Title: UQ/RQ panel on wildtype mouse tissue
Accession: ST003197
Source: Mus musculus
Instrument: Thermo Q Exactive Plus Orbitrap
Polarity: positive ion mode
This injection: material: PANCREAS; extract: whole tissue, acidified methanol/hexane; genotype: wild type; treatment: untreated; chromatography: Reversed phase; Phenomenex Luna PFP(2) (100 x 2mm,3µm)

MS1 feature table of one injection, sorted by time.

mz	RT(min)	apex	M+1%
686.541	5.98	1.8e4	-
961.698	5.98	1.5e4	-
689.524	5.98	1.5e4	-
853.735	5.99	3.3e4	57
810.568	5.99	2.7e4	-
843.697	5.99	1.9e4	-
864.777	5.99	1.7e4	-
873.771	6.00	3.0e4	-
779.152	6.00	2.8e4	62
774.435	6.00	2.5e4	-
753.519	6.00	1.9e4	-
687.396	6.00	1.7e4	-
811.588	6.00	1.7e4	-
923.216	6.01	1.9e4	76
745.562	6.01	1.7e4	-
812.615	6.02	1.5e4	-
841.693	6.03	1.9e4	-
908.673	6.04	1.5e4	-
808.677	6.06	4.1e4	76
955.744	6.06	1.9e4	-
699.411	6.06	1.6e4	-
879.590	6.06	1.6e4	-
877.730	6.07	1.5e4	-
940.751	6.08	2.4e4	-
918.841	6.08	2.1e4	-
930.735	6.08	1.7e4	-
819.592	6.09	1.8e4	-
792.554	6.09	1.7e4	-
915.725	6.10	2.8e4	-
835.571	6.10	2.5e4	64
941.736	6.10	2.4e4	-
631.623	6.10	2.4e4	-
933.687	6.10	2.3e4	73
892.805	6.11	4.6e4	-
914.735	6.11	2.8e4	-
626.585	6.11	2.1e4	-
687.385	6.12	1.8e4	-
920.833	6.14	2.7e4	-
884.762	6.14	1.9e4	-
716.549	6.14	1.9e4	-
693.457	6.14	1.6e4	-
893.819	6.14	1.6e4	-
837.712	6.15	1.6e4	-
746.564	6.15	1.5e4	-
863.725	6.16	3.4e4	74
858.778	6.16	2.8e4	61
853.675	6.16	2.3e4	-
879.695	6.17	3.4e4	-
905.710	6.17	2.9e4	76
808.576	6.17	1.6e4	-
881.687	6.18	1.9e4	-
934.700	6.18	1.5e4	-
666.606	6.19	2.9e4	-
608.605	6.19	1.5e4	-
866.681	6.20	1.6e4	-
931.699	6.20	1.5e4	-
611.589	6.21	2.9e4	-
941.745	6.21	2.0e4	-
950.822	6.22	3.1e4	44
636.590	6.22	2.7e4	50
792.558	6.22	1.7e4	80
940.759	6.23	2.0e4	-
654.610	6.24	2.4e4	52
658.509	6.24	1.8e4	-
753.518	6.25	1.9e4	-
623.505	6.27	2.2e4	-
639.606	6.27	2.1e4	-
716.554	6.27	1.9e4	-
767.539	6.27	1.5e4	-
611.581	6.28	3.1e4	-
631.639	6.28	2.4e4	-
818.455	6.28	2.3e4	-
785.587	6.28	1.9e4	-
677.472	6.28	1.8e4	-
912.735	6.29	1.9e4	-
649.434	6.32	2.3e4	-
677.465	6.32	2.1e4	-
858.667	6.32	1.5e4	-
881.782	6.33	2.4e4	-
676.450	6.33	1.8e4	-
926.833	6.34	1.8e4	-
619.430	6.35	1.6e4	-
938.242	6.35	1.6e4	184
635.465	6.36	2.3e4	-
600.490	6.36	2.3e4	-
856.765	6.36	1.5e4	-
774.447	6.37	3.5e4	-
650.433	6.37	2.5e4	59
871.726	6.37	2.3e4	-
687.386	6.37	1.9e4	-
951.656	6.37	1.5e4	-
912.722	6.38	3.2e4	-
880.762	6.38	2.0e4	-
796.525	6.38	1.8e4	-
912.225	6.38	1.6e4	-
855.756	6.39	3.0e4	-
672.530	6.39	2.6e4	-
788.611	6.39	1.9e4	-
658.515	6.39	1.7e4	-
626.397	6.40	2.2e4	-
925.231	6.40	1.7e4	80
949.637	6.40	1.6e4	-
836.572	6.40	1.6e4	-
901.823	6.41	2.4e4	-
923.762	6.41	1.7e4	-
614.489	6.42	1.9e4	-
658.505	6.42	1.5e4	-
795.726	6.43	1.6e4	-
935.701	6.44	3.6e4	-
794.736	6.44	1.9e4	-
815.665	6.45	3.1e4	75
799.692	6.45	2.3e4	-
635.456	6.46	1.8e4	-
767.529	6.46	1.5e4	-
885.695	6.47	3.1e4	65
884.694	6.47	2.7e4	-
907.661	6.47	2.6e4	-
936.696	6.47	2.3e4	-
775.573	6.47	2.0e4	-
699.404	6.47	1.8e4	-
643.367	6.48	2.0e4	-
865.678	6.48	1.5e4	-
881.628	6.49	1.7e4	-
753.506	6.49	1.7e4	-
918.697	6.49	1.6e4	-
808.576	6.51	1.5e4	-
955.776	6.52	4.9e4	61
770.575	6.52	1.6e4	-
709.512	6.53	4.7e4	24
950.832	6.53	3.2e4	91
892.695	6.53	1.9e4	-
882.659	6.53	1.7e4	-
796.523	6.54	1.7e4	-
917.721	6.56	3.3e4	-
910.697	6.56	3.2e4	-
774.438	6.56	2.7e4	-
933.693	6.56	2.6e4	-
936.713	6.56	1.7e4	-
941.740	6.56	1.5e4	-
971.749	6.57	3.7e4	86
611.580	6.57	2.5e4	-
631.623	6.57	2.2e4	-
915.713	6.57	1.8e4	-
871.724	6.57	1.6e4	-
780.544	6.57	1.5e4	51
923.769	6.58	2.2e4	-
910.706	6.61	3.2e4	-
867.702	6.62	4.9e4	-
883.685	6.62	4.3e4	-
933.711	6.62	3.2e4	58
912.733	6.62	2.4e4	-
605.413	6.62	2.1e4	-
731.424	6.62	2.0e4	-
757.456	6.62	1.9e4	-
810.571	6.63	2.4e4	61
886.801	6.64	4.4e4	58
664.623	6.64	3.5e4	55
737.551	6.64	2.8e4	-
918.719	6.64	2.2e4	-
761.588	6.64	1.8e4	-
658.511	6.64	1.8e4	-
635.455	6.64	1.7e4	-
753.509	6.64	1.6e4	-
909.697	6.66	5.1e4	-
855.688	6.66	4.1e4	54
604.607	6.66	1.6e4	42
913.719	6.67	2.1e4	-
839.716	6.68	4.6e4	53
834.758	6.68	2.6e4	61
681.490	6.68	2.3e4	-
636.589	6.68	2.0e4	-
616.588	6.68	1.7e4	26
667.644	6.69	3.7e4	-
682.637	6.71	3.3e4	-
694.633	6.71	2.2e4	43
624.597	6.71	1.9e4	36
796.523	6.71	1.6e4	-
750.525	6.72	1.7e4	-
956.778	6.75	2.7e4	-
883.667	6.75	1.8e4	-
652.628	6.75	1.8e4	66
952.816	6.75	1.6e4	-
912.722	6.76	1.9e4	-
635.464	6.76	1.8e4	30
964.719	6.77	1.7e4	64
963.714	6.77	1.5e4	-
774.447	6.78	3.3e4	-
631.638	6.78	2.0e4	-
605.418	6.78	1.9e4	-
947.752	6.79	3.9e4	62
939.747	6.79	2.4e4	84
835.568	6.79	2.2e4	-
899.770	6.79	2.0e4	-
863.627	6.79	1.6e4	-
886.712	6.79	1.6e4	-
931.780	6.80	3.6e4	68
926.825	6.80	3.0e4	-
679.481	6.80	2.5e4	-
863.617	6.80	1.9e4	-
677.467	6.81	1.9e4	-
